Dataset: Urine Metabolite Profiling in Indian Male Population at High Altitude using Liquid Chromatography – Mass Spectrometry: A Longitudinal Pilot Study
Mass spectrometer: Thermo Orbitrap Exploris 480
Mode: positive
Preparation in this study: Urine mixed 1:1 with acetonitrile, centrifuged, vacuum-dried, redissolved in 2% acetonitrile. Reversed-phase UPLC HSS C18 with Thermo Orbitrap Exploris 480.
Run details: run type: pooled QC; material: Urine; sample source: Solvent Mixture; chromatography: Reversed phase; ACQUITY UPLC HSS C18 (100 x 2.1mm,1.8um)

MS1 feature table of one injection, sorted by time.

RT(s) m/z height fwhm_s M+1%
847 186.957 2.0e6 4 -
847 132.970 1.9e6 6 -
847 152.071 1.7e6 12 -
848 130.050 2.0e6 22 -
849 191.963 2.9e6 20 -
853 125.071 2.6e6 4 -
859 158.962 2.8e6 12 4
861 113.964 1.1e7 7 -
863 128.951 3.1e6 10 -
866 105.034 2.6e6 23 -
869 115.070 1.7e6 24 -
870 105.034 3.4e6 4 -
877 105.034 4.9e6 7 -
879 146.081 2.0e6 8 -
881 152.071 2.4e6 20 -
883 105.034 5.5e6 6 -
888 152.071 2.6e6 16 -
891 146.081 2.1e6 13 -
901 152.071 2.5e6 5 -
902 180.066 9.5e6 34 -
902 105.034 7.6e6 10 -
906 180.066 9.3e6 6 -
906 128.046 1.8e6 25 -
909 105.034 7.2e6 11 -
911 146.081 2.3e6 31 -
914 180.066 9.6e6 25 -
916 128.046 2.0e6 27 -
918 152.071 2.7e6 22 -
919 141.959 2.6e6 6 -
930 115.070 3.1e6 4 -
934 146.081 2.0e6 13 -
937 105.034 6.8e6 8 -
937 141.959 2.8e6 17 -
939 128.046 1.7e6 5 -
941 141.959 2.6e6 4 -
946 180.066 8.0e6 9 -
946 128.046 1.8e6 10 -
953 141.959 2.2e6 10 -
